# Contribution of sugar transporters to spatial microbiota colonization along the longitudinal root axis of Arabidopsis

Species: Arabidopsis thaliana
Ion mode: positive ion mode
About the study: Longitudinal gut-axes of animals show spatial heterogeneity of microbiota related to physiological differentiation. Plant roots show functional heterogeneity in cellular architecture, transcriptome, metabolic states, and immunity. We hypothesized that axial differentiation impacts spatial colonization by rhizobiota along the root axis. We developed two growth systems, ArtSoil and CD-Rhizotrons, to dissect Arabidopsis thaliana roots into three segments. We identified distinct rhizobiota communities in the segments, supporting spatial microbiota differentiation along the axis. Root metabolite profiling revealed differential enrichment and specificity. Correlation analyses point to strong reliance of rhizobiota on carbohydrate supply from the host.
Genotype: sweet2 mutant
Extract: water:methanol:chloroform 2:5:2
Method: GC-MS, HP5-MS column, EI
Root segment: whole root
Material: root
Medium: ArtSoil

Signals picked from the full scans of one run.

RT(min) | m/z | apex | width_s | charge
9.90 | 133.0 | 9.6e3 | 2 | -
9.90 | 132.0 | 7.3e3 | 2 | -
9.90 | 114.1 | 5.4e3 | 2 | -
9.90 | 204.0 | 4.8e3 | 2 | -
9.90 | 191.0 | 4.2e3 | 2 | 1
9.90 | 115.0 | 3.7e3 | 2 | -
9.90 | 172.0 | 3.1e3 | 2 | -
9.90 | 186.0 | 2.4e3 | 1 | -
9.90 | 160.0 | 2.3e3 | 2 | -
9.90 | 174.0 | 2.3e3 | 1 | -
9.90 | 231.0 | 2.0e3 | 2 | -
9.90 | 156.1 | 1.9e3 | 2 | -
9.90 | 205.0 | 1.9e3 | 2 | -
9.90 | 320.1 | 9.3e3 | 2 | 1
9.90 | 217.1 | 2.6e3 | 2 | -
9.90 | 159.0 | 2.5e3 | 1 | -
9.90 | 158.0 | 1.8e3 | 2 | -
9.91 | 98.1 | 1.3e4 | 2 | -
9.91 | 111.1 | 4.3e3 | 2 | -
9.91 | 82.1 | 4.1e3 | 2 | -
9.91 | 96.1 | 2.7e3 | 2 | -
9.91 | 168.1 | 2.5e3 | 2 | -
9.91 | 198.2 | 1.6e4 | 2 | 1
9.91 | 113.1 | 1.6e4 | 2 | -
9.91 | 83.1 | 1.1e4 | 2 | -
9.91 | 112.1 | 1.1e4 | 2 | -
9.91 | 126.1 | 1.1e4 | 2 | -
9.91 | 141.1 | 1.0e4 | 2 | -
9.91 | 97.1 | 9.3e3 | 2 | -
9.91 | 155.1 | 6.4e3 | 2 | -
9.91 | 154.1 | 5.0e3 | 2 | -
9.91 | 169.1 | 4.0e3 | 2 | -
9.91 | 68.1 | 2.3e3 | 2 | -
9.91 | 140.1 | 6.7e3 | 2 | -
9.91 | 228.1 | 6.6e3 | 1 | 1
9.91 | 89.0 | 4.0e3 | 2 | -
9.91 | 157.0 | 3.6e3 | 1 | -
9.91 | 67.0 | 2.4e3 | 2 | -
9.91 | 173.0 | 2.4e3 | 2 | -
9.94 | 142.1 | 3.4e3 | 2 | -
9.95 | 174.1 | 4.8e3 | 2 | -
9.95 | 132.0 | 2.5e3 | 2 | -
9.96 | 96.0 | 1.7e3 | 2 | -
9.97 | 228.0 | 2.3e3 | 2 | -
9.97 | 257.1 | 1.7e3 | 1 | -
9.98 | 153.0 | 2.7e3 | 2 | -
9.98 | 337.1 | 3.8e3 | 1 | 1
9.98 | 181.1 | 3.2e3 | 2 | 1
9.98 | 156.1 | 3.0e3 | 2 | -
9.98 | 238.0 | 2.2e3 | 1 | -
9.99 | 283.1 | 7.2e3 | 1 | 1
9.99 | 191.0 | 3.8e3 | 2 | 1
9.99 | 267.9 | 2.0e3 | 2 | -
9.99 | 355.1 | 7.2e3 | 2 | 1
9.99 | 267.0 | 6.4e3 | 2 | -
9.99 | 261.0 | 3.9e3 | 2 | -
9.99 | 282.0 | 3.5e3 | 2 | -
9.99 | 443.1 | 3.4e3 | 2 | -
9.99 | 158.1 | 3.3e3 | 2 | -
10.00 | 281.0 | 1.1e4 | 2 | -
10.00 | 97.0 | 2.6e3 | 4 | -
10.00 | 444.1 | 1.8e3 | 2 | -
10.00 | 239.1 | 1.1e4 | 2 | 1
10.00 | 254.1 | 7.4e3 | 2 | -
10.00 | 255.1 | 2.5e3 | 2 | -
10.03 | 128.1 | 5.2e3 | 2 | -
10.03 | 143.1 | 4.9e3 | 2 | -
10.03 | 95.0 | 2.1e3 | 2 | -
10.04 | 145.1 | 1.3e4 | 2 | -
10.04 | 72.1 | 1.0e4 | 2 | -
10.04 | 114.1 | 7.5e3 | 2 | -
10.04 | 303.1 | 2.7e3 | 1 | 1
10.04 | 111.1 | 5.5e3 | 2 | -
10.04 | 117.0 | 4.4e3 | 4 | -
10.04 | 115.0 | 2.3e3 | 3 | -
10.04 | 219.1 | 2.3e3 | 1 | -
10.04 | 185.0 | 1.8e3 | 2 | -
10.04 | 169.1 | 1.8e3 | 2 | -
10.05 | 100.0 | 5.1e3 | 2 | -
10.05 | 243.1 | 7.2e3 | 1 | 1
10.05 | 101.0 | 1.7e3 | 2 | -
10.05 | 258.0 | 1.8e3 | 2 | -
10.06 | 139.0 | 2.5e3 | 2 | -
10.06 | 181.1 | 2.5e3 | 2 | -
10.06 | 337.1 | 2.0e3 | 1 | 1
10.06 | 224.0 | 1.7e3 | 2 | 1
10.07 | 99.0 | 2.0e3 | 6 | -
10.07 | 220.1 | 1.2e4 | 2 | -
10.07 | 221.0 | 3.2e3 | 2 | -
10.07 | 102.0 | 2.5e3 | 2 | -
10.07 | 275.1 | 2.5e3 | 1 | 1
10.07 | 130.0 | 7.9e3 | 2 | -
10.07 | 154.0 | 2.8e3 | 2 | -
10.08 | 129.1 | 6.9e3 | 2 | -
10.08 | 143.1 | 4.8e3 | 2 | -
10.08 | 141.0 | 4.4e3 | 2 | -
10.08 | 159.1 | 3.6e3 | 2 | -
10.09 | 204.0 | 1.9e3 | 2 | -
10.09 | 217.0 | 2.1e3 | 2 | -
10.13 | 71.1 | 4.7e3 | 4 | -
